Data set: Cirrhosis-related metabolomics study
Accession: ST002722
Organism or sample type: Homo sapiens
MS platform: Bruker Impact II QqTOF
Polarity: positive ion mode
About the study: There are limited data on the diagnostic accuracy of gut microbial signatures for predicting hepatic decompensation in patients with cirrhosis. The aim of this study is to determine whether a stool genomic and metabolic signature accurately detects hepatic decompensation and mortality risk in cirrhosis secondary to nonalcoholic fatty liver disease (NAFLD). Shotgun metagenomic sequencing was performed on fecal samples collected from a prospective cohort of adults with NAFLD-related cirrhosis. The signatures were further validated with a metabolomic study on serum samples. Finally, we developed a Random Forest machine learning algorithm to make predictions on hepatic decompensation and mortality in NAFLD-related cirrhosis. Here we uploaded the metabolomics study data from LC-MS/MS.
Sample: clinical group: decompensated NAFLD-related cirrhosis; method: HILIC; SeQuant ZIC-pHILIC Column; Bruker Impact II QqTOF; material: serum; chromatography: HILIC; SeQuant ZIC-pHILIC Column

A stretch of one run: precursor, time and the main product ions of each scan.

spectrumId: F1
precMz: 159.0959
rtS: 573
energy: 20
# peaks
* 83.052 (4)
* 85.031 (54)
* 101.063 (11)
* 102.095 (52)
* 103.042 (100)

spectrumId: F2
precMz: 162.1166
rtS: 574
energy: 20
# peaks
* 85.031 (18)
* 101.063 (3)
* 102.095 (17)
* 103.042 (41)
* 104.046 (2)
* 123.048 (2)
* 160.138 (4)
* 162.117 (100)

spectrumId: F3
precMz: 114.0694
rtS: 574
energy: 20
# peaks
* 70.068 (1)
* 72.047 (4)
* 86.074 (18)
* 87.077 (1)
* 114.070 (100)

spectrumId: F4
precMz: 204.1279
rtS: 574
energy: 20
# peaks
* 85.031 (100)
* 86.035 (4)
* 100.079 (3)
* 118.069 (7)
* 145.054 (8)
* 146.064 (9)
* 188.076 (9)
* 204.128 (17)

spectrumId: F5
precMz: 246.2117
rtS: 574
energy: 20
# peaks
* 67.057 (5)
* 70.068 (12)
* 81.073 (11)
* 85.032 (3)
* 88.079 (24)
* 102.094 (7)
* 106.090 (13)
* 124.091 (5)
* 228.201 (18)
* 246.212 (100)

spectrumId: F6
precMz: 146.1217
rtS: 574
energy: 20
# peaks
* 69.037 (6)
* 84.083 (5)
* 85.032 (12)
* 87.047 (100)
* 88.050 (6)
* 91.057 (10)
* 100.079 (7)
* 119.053 (7)
* 144.106 (10)
* 146.122 (88)

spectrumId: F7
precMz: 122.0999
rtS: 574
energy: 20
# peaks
* 77.041 (1)
* 79.057 (10)
* 80.063 (1)
* 81.073 (3)
* 95.052 (6)
* 105.049 (3)
* 106.068 (6)
* 107.076 (6)
* 120.085 (2)
* 122.100 (100)

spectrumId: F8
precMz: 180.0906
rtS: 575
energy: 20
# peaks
* 85.032 (8)
* 91.057 (73)
* 95.052 (27)
* 107.052 (6)
* 119.053 (42)
* 123.048 (54)
* 136.080 (100)
* 137.083 (4)
* 147.048 (13)
* 165.059 (27)

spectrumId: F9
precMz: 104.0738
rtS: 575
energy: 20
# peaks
* 102.131 (100)

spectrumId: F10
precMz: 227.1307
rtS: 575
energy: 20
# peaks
* 70.068 (3)
* 114.070 (100)
* 115.073 (5)

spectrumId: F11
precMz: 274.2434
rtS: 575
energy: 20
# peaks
* 70.068 (8)
* 81.072 (5)
* 85.031 (4)
* 88.079 (20)
* 95.088 (9)
* 102.095 (6)
* 106.090 (13)
* 162.117 (30)
* 256.232 (14)
* 274.243 (100)

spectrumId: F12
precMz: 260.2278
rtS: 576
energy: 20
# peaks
* 70.068 (16)
* 85.031 (10)
* 88.079 (30)
* 104.110 (26)
* 106.090 (19)
* 125.003 (10)
* 242.217 (11)
* 246.212 (12)
* 258.114 (10)
* 260.228 (100)

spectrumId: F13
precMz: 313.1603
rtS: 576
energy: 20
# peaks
* 85.031 (20)
* 86.063 (10)
* 86.099 (5)
* 120.085 (38)
* 121.089 (3)
* 132.069 (100)
* 132.106 (5)
* 133.073 (6)
* 202.185 (5)
* 313.158 (5)

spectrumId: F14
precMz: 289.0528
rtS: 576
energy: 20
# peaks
* 85.032 (100)
* 87.047 (28)
* 88.079 (58)
* 106.090 (44)
* 194.003 (53)
* 196.001 (28)
* 228.202 (29)
* 270.250 (45)
* 274.243 (74)
* 289.053 (55)

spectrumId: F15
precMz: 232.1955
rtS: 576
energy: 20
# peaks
* 67.056 (9)
* 70.068 (23)
* 85.032 (29)
* 88.079 (26)
* 100.079 (23)
* 106.089 (9)
* 118.090 (55)
* 214.184 (9)
* 230.191 (10)
* 232.196 (100)

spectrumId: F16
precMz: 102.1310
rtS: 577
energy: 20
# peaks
* 102.132 (100)

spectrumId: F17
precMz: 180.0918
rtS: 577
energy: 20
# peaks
* 85.031 (41)
* 91.057 (100)
* 95.052 (25)
* 97.032 (13)
* 119.053 (47)
* 123.047 (44)
* 136.080 (94)
* 147.049 (12)
* 165.059 (21)
* 178.127 (14)

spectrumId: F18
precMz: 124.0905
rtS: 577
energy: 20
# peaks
* 83.063 (17)
* 122.100 (42)
* 124.091 (100)

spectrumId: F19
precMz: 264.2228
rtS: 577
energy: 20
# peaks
* 81.073 (11)
* 85.032 (12)
* 88.079 (30)
* 106.089 (19)
* 132.069 (49)
* 132.080 (38)
* 228.200 (29)
* 246.211 (100)
* 247.215 (16)
* 264.222 (67)

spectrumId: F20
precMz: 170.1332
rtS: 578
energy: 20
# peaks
* 68.052 (42)
* 70.068 (49)
* 95.063 (8)
* 96.071 (6)
* 100.079 (11)
* 109.080 (6)
* 111.095 (100)
* 112.098 (8)
* 124.091 (9)
* 170.135 (8)

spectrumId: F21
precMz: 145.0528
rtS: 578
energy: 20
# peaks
* 81.037 (27)
* 85.032 (87)
* 87.047 (100)
* 100.079 (44)

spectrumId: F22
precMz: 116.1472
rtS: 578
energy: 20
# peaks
* 70.068 (34)
* 72.084 (100)

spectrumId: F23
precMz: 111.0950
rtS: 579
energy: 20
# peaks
* 86.075 (100)
* 95.064 (92)
* 111.095 (100)

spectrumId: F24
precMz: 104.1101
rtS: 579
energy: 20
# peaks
* 104.110 (100)

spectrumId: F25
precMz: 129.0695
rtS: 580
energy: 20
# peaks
* 68.052 (15)
* 83.063 (100)
* 84.066 (5)
* 86.063 (28)
* 90.058 (24)
* 129.069 (18)

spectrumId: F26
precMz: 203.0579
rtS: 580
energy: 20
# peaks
* 85.031 (100)
* 86.034 (3)
* 88.115 (3)
* 100.079 (3)
* 118.069 (9)
* 144.106 (4)
* 145.054 (6)
* 146.064 (12)
* 188.076 (8)

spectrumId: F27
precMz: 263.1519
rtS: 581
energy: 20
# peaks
* 85.031 (9)
* 86.062 (9)
* 90.058 (16)
* 129.070 (9)
* 130.073 (8)
* 132.081 (100)
* 133.084 (18)
* 246.214 (8)

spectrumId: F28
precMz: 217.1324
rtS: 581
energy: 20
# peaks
* 70.068 (36)
* 85.031 (32)
* 104.110 (100)

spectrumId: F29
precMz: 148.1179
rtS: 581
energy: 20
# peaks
* 148.118 (100)

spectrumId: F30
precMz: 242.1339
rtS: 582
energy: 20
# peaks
* 83.063 (26)
* 90.059 (5)
* 114.070 (15)
* 129.070 (100)
* 130.072 (8)
* 132.081 (22)

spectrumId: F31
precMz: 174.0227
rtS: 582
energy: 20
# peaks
* 118.090 (100)

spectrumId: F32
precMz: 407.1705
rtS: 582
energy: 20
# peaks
* 129.071 (4)
* 151.052 (100)
* 152.057 (5)
* 279.112 (17)

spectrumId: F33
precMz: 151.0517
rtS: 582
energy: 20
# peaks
* 88.042 (100)

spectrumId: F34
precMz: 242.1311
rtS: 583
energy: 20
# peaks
* 83.063 (25)
* 114.070 (11)
* 129.070 (100)
* 130.072 (4)
* 132.080 (14)

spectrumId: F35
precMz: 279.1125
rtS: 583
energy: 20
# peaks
* 129.070 (100)
* 151.052 (21)

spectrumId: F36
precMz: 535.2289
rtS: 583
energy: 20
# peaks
* 151.052 (100)
* 279.112 (54)
* 407.172 (70)

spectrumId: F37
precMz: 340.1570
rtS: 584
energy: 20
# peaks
* 85.031 (24)
* 212.099 (100)

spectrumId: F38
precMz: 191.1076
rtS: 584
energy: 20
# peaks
* 84.047 (47)
* 132.081 (100)

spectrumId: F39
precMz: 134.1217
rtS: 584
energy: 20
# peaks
* 68.052 (61)
* 86.063 (97)
* 87.066 (21)
* 90.058 (100)
* 91.058 (23)
* 132.080 (59)

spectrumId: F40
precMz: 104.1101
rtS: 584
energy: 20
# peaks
* 104.110 (100)

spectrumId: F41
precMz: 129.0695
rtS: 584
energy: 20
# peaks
* 66.037 (4)
* 83.063 (100)
* 84.067 (7)
* 86.063 (3)
* 90.058 (5)
* 129.070 (15)

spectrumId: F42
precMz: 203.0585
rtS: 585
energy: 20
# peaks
* 85.031 (100)
* 86.035 (5)
* 95.088 (4)
* 118.069 (3)
* 123.085 (6)
* 144.107 (4)
* 145.054 (9)
* 146.064 (4)
* 188.075 (5)
* 203.056 (3)

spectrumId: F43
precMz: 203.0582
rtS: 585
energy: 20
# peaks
* 85.032 (100)
* 86.034 (5)
* 95.089 (4)
* 118.069 (3)
* 123.084 (6)
* 145.053 (10)
* 188.077 (5)
* 203.059 (3)

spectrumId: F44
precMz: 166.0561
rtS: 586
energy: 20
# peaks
* 74.026 (100)
* 75.029 (14)
* 95.064 (25)
* 97.080 (9)
* 102.059 (19)
* 120.084 (15)

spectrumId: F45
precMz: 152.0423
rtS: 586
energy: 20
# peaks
* 88.042 (100)

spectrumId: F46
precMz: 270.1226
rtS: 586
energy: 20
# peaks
* 90.058 (100)

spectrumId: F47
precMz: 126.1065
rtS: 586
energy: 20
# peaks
* 66.036 (3)
* 83.063 (100)

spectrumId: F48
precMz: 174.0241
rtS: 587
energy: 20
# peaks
* 70.068 (23)
* 118.090 (100)

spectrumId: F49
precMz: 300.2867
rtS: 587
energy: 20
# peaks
* 118.090 (71)
* 298.355 (100)

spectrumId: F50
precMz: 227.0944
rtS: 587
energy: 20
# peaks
* 70.068 (100)
* 127.037 (31)

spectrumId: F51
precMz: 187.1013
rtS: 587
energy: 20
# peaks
* 84.084 (100)
* 146.064 (84)

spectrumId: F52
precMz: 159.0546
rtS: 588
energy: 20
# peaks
* 85.031 (59)
* 102.095 (45)
* 103.042 (100)

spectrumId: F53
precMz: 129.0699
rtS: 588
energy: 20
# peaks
* 83.063 (100)
* 84.067 (5)
* 86.064 (4)
* 129.070 (17)

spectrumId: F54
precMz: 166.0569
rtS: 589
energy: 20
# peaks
* 74.027 (100)
* 74.062 (5)
* 75.029 (18)
* 102.058 (27)
* 120.085 (5)
* 149.031 (11)
* 166.057 (7)

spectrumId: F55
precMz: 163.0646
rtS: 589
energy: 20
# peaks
* 74.026 (100)
* 75.030 (8)
* 85.031 (33)
* 102.058 (21)
* 102.095 (17)
* 103.042 (42)
* 149.031 (16)

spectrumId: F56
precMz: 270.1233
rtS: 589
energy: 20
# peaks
* 90.058 (100)
* 91.061 (4)

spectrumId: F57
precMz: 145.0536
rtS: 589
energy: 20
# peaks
* 69.036 (51)
* 85.031 (100)
* 87.047 (29)
* 97.032 (88)

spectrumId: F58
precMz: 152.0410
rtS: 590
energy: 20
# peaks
* 88.042 (100)

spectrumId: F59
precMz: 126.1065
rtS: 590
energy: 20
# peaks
* 66.037 (4)
* 83.063 (100)
* 126.106 (8)

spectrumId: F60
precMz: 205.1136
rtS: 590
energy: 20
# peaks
* 85.031 (100)
* 86.035 (8)
* 95.088 (14)
* 123.084 (23)
* 146.065 (8)
* 151.080 (11)
